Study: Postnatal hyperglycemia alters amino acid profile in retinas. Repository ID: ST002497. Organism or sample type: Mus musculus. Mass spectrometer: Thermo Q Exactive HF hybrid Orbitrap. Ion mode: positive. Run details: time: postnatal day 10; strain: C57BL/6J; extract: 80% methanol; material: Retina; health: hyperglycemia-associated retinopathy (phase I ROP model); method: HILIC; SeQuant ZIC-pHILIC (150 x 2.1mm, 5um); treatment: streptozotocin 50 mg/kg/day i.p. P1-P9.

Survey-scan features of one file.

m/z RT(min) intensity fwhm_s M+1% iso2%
109.0764 4.61 5.3e4 26 - -
104.1074 4.61 5.2e4 77 - -
213.1594 4.61 4.0e4 50 - -
150.0581 4.63 3.7e5 23 - -
154.0972 4.63 1.5e5 23 - -
153.0311 4.63 7.3e4 14 - -
157.1332 4.63 5.3e4 21 - -
148.0096 4.65 1.8e5 12 - -
236.0947 4.65 5.2e4 60 - -
247.1072 4.65 3.9e4 22 - -
282.1192 4.67 1.6e5 26 - -
167.0925 4.67 1.1e5 24 - -
225.1093 4.67 3.9e4 13 - -
148.0746 4.70 2.2e5 6 - -
69.0454 4.70 1.9e5 13 - -
123.0331 4.70 1.8e5 37 - -
120.0659 4.70 1.2e5 20 - -
246.2387 4.70 6.8e4 6 - -
225.9475 4.70 5.7e4 12 - -
246.0988 4.70 4.8e4 18 - -
86.0606 4.72 2.7e5 22 - -
170.1173 4.72 6.2e4 31 - -
213.9881 4.72 5.7e4 27 - -
302.1957 4.74 4.3e5 42 16 -
100.0221 4.74 8.0e4 44 - -
165.1133 4.74 5.0e4 35 - -
223.1072 4.74 4.0e4 30 - -
400.8869 4.74 3.6e4 29 - -
124.0870 4.76 2.5e5 140 - -
153.1004 4.76 5.6e4 18 - -
192.0062 4.76 5.5e4 20 - -
151.0463 4.76 4.8e4 21 - -
187.0962 4.76 4.7e4 33 - -
131.0162 4.79 3.8e5 21 6 -
85.0112 4.79 3.8e5 22 - -
102.0376 4.79 3.7e5 21 - -
206.0479 4.79 1.6e5 54 - -
149.0420 4.79 1.2e5 22 - -
161.0919 4.79 8.8e4 24 - -
153.0320 4.79 5.5e4 12 - -
186.1486 4.79 5.1e4 42 - -
203.1387 4.79 4.3e4 59 - -
138.0549 4.79 3.9e4 15 - -
180.0443 4.81 6.3e4 28 - -
148.0757 4.83 1.8e5 9 - -
159.0139 4.83 1.4e5 16 - -
115.0505 4.83 1.0e5 19 - -
151.0416 4.83 4.2e4 20 - -
156.0766 4.83 3.7e4 32 - -
283.0743 4.85 4.9e4 35 - -
102.0918 4.85 4.2e4 42 - -
246.2403 4.87 6.8e4 16 12 -
148.0965 4.90 7.7e4 23 - -
193.1082 4.90 4.4e4 21 - -
146.0811 4.92 8.6e4 28 - -
170.0922 4.92 8.4e4 27 - -
179.1034 4.92 4.2e4 28 - -
274.1643 4.96 4.5e4 39 - -
84.0450 4.98 6.2e4 26 - -
234.1332 5.01 2.0e5 37 - -
386.9381 5.01 8.7e4 45 11 46
151.0614 5.03 3.4e5 19 6 -
168.9458 5.03 8.3e4 53 - -
87.0559 5.03 5.6e4 18 - -
144.9275 5.03 4.5e4 58 - -
263.1386 5.03 3.7e4 37 - -
234.9174 5.05 4.3e4 50 - -
230.0601 5.10 1.1e5 25 - -
217.0638 5.12 4.6e4 30 - -
139.0502 5.14 2.5e5 24 5 -
265.9598 5.14 1.2e5 52 - -
344.9275 5.14 8.7e4 62 - -
188.0915 5.14 5.5e4 40 - -
192.0687 5.17 3.9e5 27 6 -
346.9255 5.17 4.6e4 64 - -
106.0867 5.17 4.0e4 23 - -
134.0812 5.19 1.7e5 20 - -
121.0399 5.19 1.1e5 21 - -
267.9582 5.19 5.4e4 52 - -
150.0341 5.22 1.5e5 24 - -
244.1540 5.22 1.1e5 31 - -
218.0843 5.22 9.4e4 27 - -
148.0228 5.22 4.6e4 24 - -
313.0378 5.26 6.1e4 19 - -
147.0303 5.26 6.0e4 24 - -
142.0863 5.26 5.8e4 52 - -
124.0395 5.26 5.4e4 24 - -
273.0453 5.29 2.9e5 20 11 -
81.0341 5.29 1.1e5 19 - -
102.0554 5.31 3.0e5 17 - -
286.1029 5.31 1.7e5 23 12 -
251.0634 5.31 1.7e5 20 10 -
229.0818 5.31 1.5e5 20 - -
117.0549 5.31 1.3e5 17 - -
154.0610 5.31 1.3e5 20 - -
462.1514 5.31 1.2e5 19 16 -
160.1331 5.31 1.1e5 24 - -
168.0654 5.31 1.0e5 20 - -
204.1228 5.31 9.4e4 31 9 -
99.0446 5.31 9.0e4 20 - -
308.0848 5.31 8.8e4 23 13 -
294.2536 5.31 7.2e4 44 - -
139.0866 5.31 4.5e4 24 - -
204.0323 5.34 5.9e4 27 - -
229.1545 5.39 2.9e5 35 - -
113.0713 5.39 2.2e5 18 - -
183.1014 5.39 1.1e5 28 9 -
219.0795 5.41 1.7e5 28 - -
242.2223 5.41 8.6e4 62 - -
440.0707 5.41 4.3e4 14 - -
206.0810 5.43 1.2e5 21 13 -
241.1041 5.45 7.9e4 24 - -
208.0636 5.45 4.4e4 26 - -
222.0792 5.50 1.4e5 26 12 -
211.9962 5.52 3.0e5 18 - -
251.9884 5.52 9.1e4 19 - -
269.1601 5.52 7.1e4 27 - -
236.0724 5.52 6.1e4 86 - -
75.0559 5.52 5.7e4 15 - -
246.0731 5.52 5.6e4 17 - -
401.0031 5.52 5.4e4 13 - -
305.0851 5.52 4.4e4 25 - -
232.0895 5.54 1.6e5 5 12 -
232.2162 5.54 1.3e5 8 - -
189.1231 5.54 7.1e4 31 - -
240.1014 5.54 5.5e4 22 - -
253.0223 5.54 4.1e4 16 - -
283.1031 5.56 2.0e5 22 14 -
156.9983 5.59 2.5e5 15 - -
254.1018 5.59 1.4e5 23 - -
150.0773 5.59 1.4e5 19 - -
312.1296 5.59 9.9e4 23 13 -
236.0912 5.59 5.2e4 22 - -
324.0231 5.59 5.2e4 12 - -
136.0756 5.61 1.2e5 23 8 -
105.0429 5.61 1.0e5 147 - -
85.0290 5.61 8.7e4 33 - -
173.0807 5.61 7.3e4 27 - -
198.0248 5.61 5.3e4 13 - -
73.0767 5.63 2.3e5 9 - -
268.1818 5.63 1.9e5 7 - -
98.0717 5.63 1.8e5 5 - -
112.0872 5.63 1.4e5 11 - -
148.0424 5.63 1.2e5 5 - -
117.0661 5.63 1.1e5 17 - -
101.0714 5.63 1.0e5 5 - -
84.0562 5.63 7.8e4 7 - -
182.0810 5.63 7.6e4 24 - -
140.0818 5.63 6.1e4 5 - -
164.0374 5.63 5.6e4 26 - -
178.0860 5.63 5.3e4 23 - -
89.0715 5.63 5.3e4 17 - -
128.0819 5.63 4.8e4 5 - -
87.0559 5.63 4.0e4 5 - -
268.0218 5.65 1.5e5 7 - -
100.0398 5.65 9.9e4 17 - -
206.0843 5.65 5.8e4 25 - -
234.1581 5.68 1.3e5 20 15 -
234.1608 5.68 8.7e4 24 22 -
225.0948 5.68 8.0e4 23 - -
240.1418 5.68 4.0e4 130 - -
232.0911 5.70 1.9e5 14 12 -
232.2191 5.70 1.4e5 9 - -
128.0707 5.70 1.1e5 48 - -
256.0585 5.70 5.6e4 90 28 -
282.1905 5.70 3.8e4 40 - -
174.1124 5.70 3.7e4 31 - -
170.0810 5.72 1.2e5 25 - -
246.0790 5.72 5.6e4 25 - -
279.1586 5.74 4.4e4 129 - -
268.1836 5.77 4.4e5 9 11 -
268.0251 5.77 4.2e5 9 - -
237.0899 5.77 2.9e5 25 11 4
230.0843 5.77 2.1e5 20 - -
182.0602 5.77 7.6e4 23 - -
134.0554 5.79 1.7e5 8 - -
133.9997 5.79 9.9e4 7 - -
290.0854 5.79 9.9e4 20 - -
294.0998 5.79 8.9e4 17 - -
371.0809 5.79 6.8e4 24 - -
252.2432 5.79 5.7e4 35 - -
504.1869 5.79 4.7e4 11 - -
275.1592 5.79 4.4e4 24 - -
479.1915 5.83 3.7e5 23 16 4
372.0772 5.83 2.9e5 23 - -
134.0544 5.83 2.2e5 8 - -
160.0425 5.83 7.2e4 35 - -
219.1337 5.83 4.6e4 34 - -
176.0373 5.83 4.4e4 36 - -
261.1439 5.83 3.7e4 24 - -
199.9725 5.86 1.1e5 22 - -
176.0567 5.86 4.0e4 18 - -
268.0236 5.88 4.1e5 11 12 -
220.0581 5.88 1.6e5 8 - -
194.0841 5.88 7.7e4 8 - -
160.0966 5.90 2.0e5 30 - -
332.9921 5.90 5.7e4 13 - -
267.8632 5.90 4.8e4 21 - -
270.1034 5.90 4.7e4 17 - -
217.9833 5.90 4.2e4 22 - -
133.9987 5.92 3.4e5 13 5 5
134.0557 5.92 2.2e5 17 - -
135.0264 5.92 2.0e5 17 - -
89.0255 5.92 1.6e5 18 - -
209.0410 5.92 1.2e5 28 - -
177.9907 5.92 1.2e5 20 - -
257.1129 5.92 8.9e4 21 19 -
88.0071 5.92 8.0e4 11 - -
137.0306 5.92 6.4e4 21 - -
235.0119 5.92 6.1e4 20 - -
213.0302 5.92 5.4e4 24 - -
236.1124 5.92 4.9e4 130 - -
137.0260 5.92 4.8e4 21 - -
212.0385 5.92 4.5e4 21 - -
260.1603 5.92 4.4e4 29 - -
129.0659 5.92 4.0e4 78 - -
89.0215 5.92 4.0e4 14 - -
138.0044 5.92 3.8e4 17 - -
389.0782 5.92 3.7e4 16 - -
218.1536 5.92 3.7e4 8 - -
298.0961 5.95 6.6e4 6 - -
155.0813 5.95 3.8e4 18 - -
268.1842 5.97 2.9e5 10 - -
268.3417 5.97 4.6e4 14 - -
185.1104 5.99 3.4e5 32 - -
136.0897 5.99 2.4e5 10 - -
140.0298 5.99 1.2e5 20 - -
179.0604 5.99 6.6e4 18 - -
172.1329 5.99 4.7e4 33 - -
92.0374 6.01 4.5e5 435 - -
90.0179 6.01 2.7e5 16 - -
100.0220 6.01 1.5e5 20 - -
258.1080 6.01 1.4e5 19 10 -
339.3446 6.01 4.1e4 134 - -
198.1234 6.01 3.8e4 86 - -
220.1753 6.03 2.8e5 14 - -
180.1017 6.03 2.7e5 21 11 -
88.0075 6.03 5.6e4 8 - -
76.0399 6.03 4.6e4 43 - -
483.1920 6.03 3.7e4 18 - -
234.9820 6.05 6.0e4 21 - -
220.0599 6.07 2.9e5 10 - -
311.1265 6.07 9.3e4 25 - -
314.0911 6.07 8.8e4 22 - -
88.0374 6.07 4.8e4 17 - -
275.1677 6.07 4.3e4 18 - -
136.0901 6.09 4.4e5 14 - -
242.1672 6.09 6.0e4 11 - -
200.1390 6.09 5.5e4 19 - -
286.0632 6.09 3.7e4 16 - -
264.0814 6.12 2.7e5 23 13 -
238.1069 6.12 1.6e5 21 - -
453.1872 6.12 9.2e4 19 - -
276.1071 6.12 8.0e4 100 - -
136.1477 6.12 6.6e4 9 - -
247.1106 6.12 4.9e4 22 - -
461.2101 6.14 3.4e5 15 16 -
274.1642 6.14 2.9e5 23 - -
215.1387 6.14 2.3e5 59 - -
258.0734 6.14 2.0e5 18 13 -
139.0501 6.14 1.6e5 18 - -
246.1139 6.14 1.5e5 21 - -
135.9748 6.14 6.7e4 16 - -
304.0738 6.14 4.7e4 17 - -
400.2439 6.14 4.4e4 151 - -
212.0399 6.14 4.1e4 13 - -
126.0663 6.16 4.4e5 19 5 -
355.1718 6.16 4.4e5 13 15 -
184.0966 6.16 2.9e5 21 - -
276.1259 6.16 2.3e5 29 - -
177.0881 6.16 9.0e4 14 - -
119.0354 6.16 7.5e4 18 - -
265.1752 6.16 7.3e4 21 - -
347.1491 6.16 6.0e4 16 - -
346.0731 6.16 5.8e4 19 - -
333.1085 6.16 3.6e4 21 - -
124.0395 6.18 1.3e5 26 - -
324.0911 6.18 1.2e5 21 - -
139.0178 6.18 1.1e5 106 - -
182.0558 6.18 6.1e4 18 - -
323.1806 6.18 4.6e4 22 - -
176.0704 6.18 4.1e4 14 - -
160.0966 6.20 3.6e5 22 8 -
271.0918 6.20 2.9e5 20 - -
220.1755 6.20 2.9e5 9 - -
158.1174 6.20 2.6e5 20 10 -
293.0737 6.20 1.3e5 17 - -
304.9152 6.20 8.3e4 31 - -
242.0307 6.20 5.1e4 21 - -
305.9230 6.20 5.1e4 47 - -
160.0616 6.20 5.0e4 21 - -
302.9168 6.22 1.9e5 26 - -
114.0441 6.25 9.5e4 5 - -
168.9457 6.25 4.7e4 17 - -
328.1385 6.27 1.6e5 25 16 -
114.0881 6.27 1.4e5 5 - -
303.9246 6.27 1.4e5 35 - -
146.1173 6.27 4.4e4 25 - -
96.0449 6.27 3.7e4 21 - -
74.0607 6.29 2.1e5 11 - -
333.1762 6.29 8.7e4 12 - -
114.0554 6.29 7.5e4 9 - -
310.1755 6.29 7.0e4 22 - -
251.9883 6.29 5.5e4 13 - -
875.9170 6.29 3.6e4 7 - -
115.0634 6.31 2.8e5 5 - -
136.0909 6.31 2.5e5 11 8 -
275.0745 6.31 6.1e4 19 - -
114.0444 6.33 4.1e5 9 - -
114.0886 6.33 2.7e5 7 6 -
166.0331 6.33 5.5e4 16 - -
176.0291 6.33 4.2e4 15 - -
194.1172 6.35 4.3e4 54 - -
132.0113 6.35 3.8e4 12 - -
249.0105 6.35 3.6e4 12 - -
211.9961 6.38 2.7e5 21 6 -
227.0285 6.38 8.4e4 16 - -
233.1128 6.38 7.4e4 23 - -
139.0422 6.38 4.8e4 17 - -
185.0588 6.38 4.5e4 18 - -
154.0472 6.38 4.1e4 20 - -
186.0757 6.40 9.8e4 22 - -
188.0539 6.40 7.5e4 20 - -
401.0032 6.40 7.2e4 12 - -
114.1101 6.40 6.6e4 15 - -
379.0213 6.40 3.9e4 11 - -
168.0322 6.42 3.1e5 19 - -
279.1306 6.42 2.3e5 13 19 -
114.1325 6.42 7.0e4 12 - -
187.1438 6.42 5.7e4 13 - -
126.0220 6.45 2.4e5 18 - -
218.1971 6.45 1.8e5 10 - -
190.0141 6.45 1.8e5 19 - -
200.0913 6.45 1.3e5 22 12 -
226.0681 6.45 8.4e4 17 - -
167.0692 6.45 7.8e4 15 - -
423.0837 6.45 5.4e4 19 - -
221.1103 6.45 4.5e4 50 - -
196.0965 6.45 4.5e4 20 - -
176.0914 6.45 3.9e4 28 - -
177.0744 6.45 3.7e4 11 - -
86.0606 6.47 3.6e5 22 - -
171.0761 6.47 1.5e5 26 - -
218.0812 6.47 1.5e5 27 12 -
250.1280 6.47 8.2e4 21 - -
215.0481 6.47 6.7e4 20 - -
261.1205 6.47 5.0e4 40 - -
219.1355 6.47 5.0e4 21 - -
187.1074 6.47 4.6e4 27 - -
228.1223 6.47 4.1e4 13 - -
85.0290 6.49 9.5e4 19 - -
380.1172 6.49 7.3e4 13 - -
434.0836 6.49 5.6e4 11 - -
100.0398 6.49 5.0e4 14 - -
339.1407 6.49 3.6e4 11 - -
129.1042 6.51 8.0e4 8 - -
206.0478 6.51 7.2e4 21 - -
456.0655 6.53 5.0e5 13 11 4
289.0401 6.53 2.6e5 16 12 -
325.1534 6.53 9.8e4 17 - -
240.0836 6.53 7.0e4 17 - -
189.1230 6.53 7.0e4 22 - -
471.0982 6.53 6.2e4 15 30 -
561.0870 6.53 5.2e4 12 - -
700.1348 6.53 4.8e4 9 - -
144.1017 6.53 4.7e4 23 - -
226.0817 6.56 2.6e5 16 10 -
256.0268 6.56 2.6e5 16 - -
273.0533 6.56 2.2e5 19 12 -
190.1070 6.56 1.6e5 153 - -
141.0963 6.56 1.6e5 19 - -
486.0762 6.56 1.4e5 13 18 -
136.0869 6.56 1.4e5 20 - -
158.0810 6.56 1.4e5 21 - -
295.0354 6.56 1.1e5 16 - -
198.0427 6.56 1.0e5 17 - -
413.1232 6.56 8.9e4 22 - -
188.0373 6.56 8.3e4 20 - -
489.1459 6.56 5.4e4 12 - -
156.0652 6.56 4.7e4 13 - -
170.0921 6.56 4.3e4 19 - -
145.0969 6.56 4.0e4 33 - -
192.0862 6.56 3.7e4 23 - -
96.0086 6.56 3.7e4 13 - -
478.1461 6.59 3.6e5 16 16 -
180.0322 6.59 3.3e5 15 - -
144.0653 6.59 2.4e5 20 - -
326.1453 6.59 2.2e5 16 23 -
511.1280 6.59 2.1e5 16 18 -
533.1098 6.59 1.8e5 15 22 -
193.0944 6.59 1.8e5 23 - -
250.0504 6.59 1.6e5 32 - -
318.1905 6.59 1.2e5 24 - -
248.0635 6.59 1.0e5 16 - -
371.0317 6.59 9.7e4 16 - -
142.0628 6.59 9.1e4 15 - -
174.0758 6.59 8.4e4 16 - -
192.1048 6.59 8.1e4 14 - -
283.1394 6.59 6.6e4 24 - -
255.1446 6.59 6.3e4 29 - -
